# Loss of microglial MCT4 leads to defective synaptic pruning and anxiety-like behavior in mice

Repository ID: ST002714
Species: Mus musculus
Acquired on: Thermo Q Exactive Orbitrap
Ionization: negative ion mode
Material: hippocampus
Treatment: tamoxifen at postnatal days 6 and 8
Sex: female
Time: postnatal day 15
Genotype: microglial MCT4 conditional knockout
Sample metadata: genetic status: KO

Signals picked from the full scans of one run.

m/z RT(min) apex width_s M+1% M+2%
135.970 1.88 2.0e4 17 - -
257.176 1.88 1.9e4 3 - -
238.097 1.88 1.6e4 8 - -
251.112 1.88 1.4e4 9 - -
163.839 1.88 1.4e4 5 - -
211.127 1.88 1.3e4 14 - -
305.032 1.88 1.2e4 4 - -
157.049 1.88 9.5e3 10 - -
349.204 1.88 8.4e3 5 - -
190.858 1.88 7.9e3 3 - -
330.292 1.88 7.3e3 8 - -
245.103 1.88 4.7e3 5 - -
244.982 1.88 4.5e3 4 - -
123.901 1.89 9.1e4 8 - -
297.119 1.89 7.8e4 9 9 -
135.944 1.89 6.8e4 6 - -
151.039 1.89 6.1e4 2 - -
118.925 1.89 4.2e4 7 - -
125.899 1.89 3.1e4 4 - -
162.099 1.89 1.9e4 11 - -
261.025 1.89 1.2e4 5 - -
227.201 1.89 9.1e3 13 - -
147.945 1.89 8.5e3 10 - -
108.922 1.89 7.1e3 9 - -
253.217 1.89 5.7e3 8 - -
236.096 1.89 5.4e3 8 - -
295.086 1.90 8.1e4 12 15 11
208.105 1.90 5.8e4 10 - -
597.304 1.90 5.7e4 2 - -
337.184 1.90 2.4e4 2 - -
522.283 1.90 2.1e4 2 - -
105.959 1.90 2.0e4 15 - -
624.315 1.90 1.8e4 3 - -
572.297 1.90 1.3e4 3 - -
165.836 1.90 1.2e4 5 - -
708.010 1.90 8.1e3 2 - -
156.065 1.90 6.8e3 3 - -
255.088 1.90 6.3e3 3 - -
289.129 1.90 6.0e3 2 - -
191.945 1.90 5.8e3 5 - -
335.021 1.90 4.7e3 2 - -
199.133 1.91 4.1e4 3 - -
137.939 1.91 3.0e4 6 - -
708.348 1.91 2.8e4 4 129 -
213.149 1.91 2.7e4 6 - -
393.171 1.91 2.2e4 2 - -
343.212 1.91 2.1e4 2 - -
268.192 1.91 1.6e4 6 - -
371.084 1.91 1.4e4 11 - -
168.029 1.91 1.3e4 2 - -
291.160 1.91 1.3e4 2 - -
211.133 1.91 1.2e4 3 - -
332.174 1.91 1.2e4 2 - -
132.867 1.91 8.4e3 9 - -
469.157 1.91 6.2e3 3 - -
150.001 1.92 6.1e4 2 - -
307.194 1.93 6.3e4 3 14 -
462.299 1.93 1.4e4 5 - -
407.187 1.93 1.4e4 2 - -
337.205 1.94 8.7e4 2 - -
152.034 1.94 2.1e4 3 - -
121.998 1.94 7.4e3 8 - -
403.197 1.94 6.6e3 7 - -
524.299 1.94 2.4e4 3 - -
215.165 1.94 2.1e4 5 - -
417.211 1.94 1.8e4 2 - -
353.217 1.94 1.3e4 3 - -
664.347 1.94 7.2e3 3 - -
845.610 1.94 4.9e3 8 - -
321.210 1.95 5.3e4 2 - -
375.166 1.95 6.1e3 7 - -
373.186 1.95 3.7e3 4 - -
916.471 1.96 8.1e4 3 100 -
329.288 1.96 3.2e4 10 - -
747.566 1.96 2.3e4 9 41 12
608.320 1.96 2.3e4 3 27 -
818.592 1.96 1.6e4 9 57 -
125.899 1.96 1.4e4 4 - -
704.378 1.96 7.1e3 2 - -
355.089 1.96 6.2e3 9 - -
804.613 1.96 5.9e3 3 - -
305.178 1.96 5.1e3 3 - -
359.262 1.96 4.3e3 4 - -
774.531 1.96 3.9e3 7 - -
429.180 1.97 9.1e4 9 24 8
357.122 1.97 8.7e4 8 15 7
282.207 1.97 7.3e4 4 15 -
411.169 1.97 5.6e4 24 24 -
221.103 1.97 4.1e4 11 - -
371.138 1.97 3.8e4 10 18 -
443.195 1.97 3.4e4 13 29 -
446.170 1.97 3.4e4 9 28 -
776.545 1.97 3.3e4 11 37 18
389.275 1.97 3.2e4 13 - -
790.560 1.97 2.5e4 12 58 22
311.117 1.97 2.4e4 9 - -
804.576 1.97 2.3e4 11 49 -
634.336 1.97 2.2e4 3 - -
761.582 1.97 2.0e4 8 33 -
391.288 1.97 1.9e4 29 - -
267.109 1.97 1.7e4 12 - -
854.498 1.97 1.5e4 10 - -
760.515 1.97 1.5e4 5 36 -
788.545 1.97 1.4e4 10 47 -
830.592 1.97 1.3e4 10 48 -
816.576 1.97 1.3e4 11 - -
802.561 1.97 1.3e4 12 48 -
884.536 1.97 1.3e4 8 - -
271.192 1.97 1.2e4 2 - -
844.607 1.97 1.1e4 9 - -
489.147 1.97 1.1e4 16 - -
834.506 1.97 1.1e4 7 64 -
931.493 1.97 1.0e4 3 80 -
155.107 1.97 9.8e3 4 - -
229.180 1.97 9.2e3 5 - -
421.262 1.97 9.0e3 13 - -
341.091 1.97 8.6e3 9 - -
786.529 1.97 8.4e3 8 48 -
435.278 1.97 8.0e3 5 - -
191.107 1.97 7.9e3 2 - -
403.252 1.97 7.6e3 11 - -
227.165 1.97 7.4e3 11 - -
343.107 1.97 7.1e3 8 - -
279.091 1.97 7.0e3 8 - -
161.913 1.97 6.6e3 7 - -
500.278 1.97 6.4e3 9 - -
243.160 1.97 5.7e3 4 - -
427.200 1.97 5.6e3 5 - -
766.541 1.97 5.4e3 5 - -
355.107 1.97 5.2e3 7 - -
742.539 1.97 5.1e3 10 - -
287.114 1.97 5.1e3 4 - -
700.528 1.97 5.0e3 9 - -
790.597 1.97 4.7e3 6 - -
284.267 1.97 4.5e3 3 - -
828.575 1.97 4.5e3 8 - -
842.590 1.97 4.4e3 5 - -
528.309 1.97 4.3e3 5 - -
854.590 1.97 4.2e3 8 - -
243.124 1.97 3.9e3 3 - -
497.128 1.97 3.9e3 3 - -
417.089 1.97 3.6e3 6 - -
750.530 1.97 3.6e3 4 - -
437.268 1.98 7.1e3 4 - -
149.993 1.98 6.5e3 9 - -
776.581 1.98 6.1e3 5 - -
301.129 1.98 3.2e3 6 - -
323.223 1.99 9.9e4 5 20 -
524.278 1.99 1.1e4 7 - -
299.186 1.99 1.1e4 3 - -
375.313 1.99 7.7e3 4 - -
856.509 1.99 6.5e3 10 - -
134.895 1.99 4.6e3 4 - -
521.118 1.99 3.8e3 3 - -
882.529 1.99 5.0e4 8 57 -
878.498 1.99 3.1e4 8 59 -
383.174 1.99 2.6e4 9 24 -
832.514 1.99 1.8e4 8 50 -
419.283 1.99 7.8e3 20 - -
806.498 1.99 7.4e3 7 - -
764.545 1.99 5.4e3 3 - -
801.941 1.99 5.0e3 6 - -
762.564 1.99 4.8e3 5 - -
392.292 1.99 4.3e3 5 - -
371.226 1.99 3.6e3 4 - -
554.346 2.01 3.0e4 4 26 -
223.028 2.02 5.8e4 2 - -
540.330 2.02 3.2e4 4 31 -
239.129 2.03 2.9e4 3 - -
480.309 2.03 3.5e3 5 - -
371.244 2.04 4.9e3 3 - -
243.196 2.04 4.8e3 3 - -
409.262 2.04 3.9e3 3 - -
858.525 2.04 3.9e3 5 - -
867.513 2.05 2.9e4 3 38 -
285.207 2.05 6.0e3 3 - -
531.248 2.05 5.6e3 17 - -
241.181 2.05 5.2e3 8 - -
885.544 2.05 5.1e3 6 - -
552.273 2.05 4.0e3 7 - -
744.554 2.05 3.3e3 4 - -
420.153 2.06 1.4e4 4 - -
843.513 2.06 1.3e4 3 - -
503.162 2.06 9.8e3 10 - -
381.195 2.06 8.1e3 28 - -
417.267 2.06 6.7e3 8 - -
422.150 2.06 5.4e3 10 - -
347.094 2.06 5.3e3 10 - -
439.183 2.06 4.9e3 9 - -
406.307 2.06 4.5e3 9 - -
377.272 2.06 3.7e3 12 - -
120.019 2.06 3.9e4 2 - -
906.523 2.06 1.2e4 2 - -
128.010 2.06 8.3e3 3 - -
191.107 2.06 7.0e3 2 - -
407.283 2.06 4.7e3 13 - -
473.218 2.07 3.1e4 3 - -
459.202 2.07 2.2e4 3 - -
716.523 2.07 3.1e3 8 - -
103.016 2.08 1.3e4 2 - -
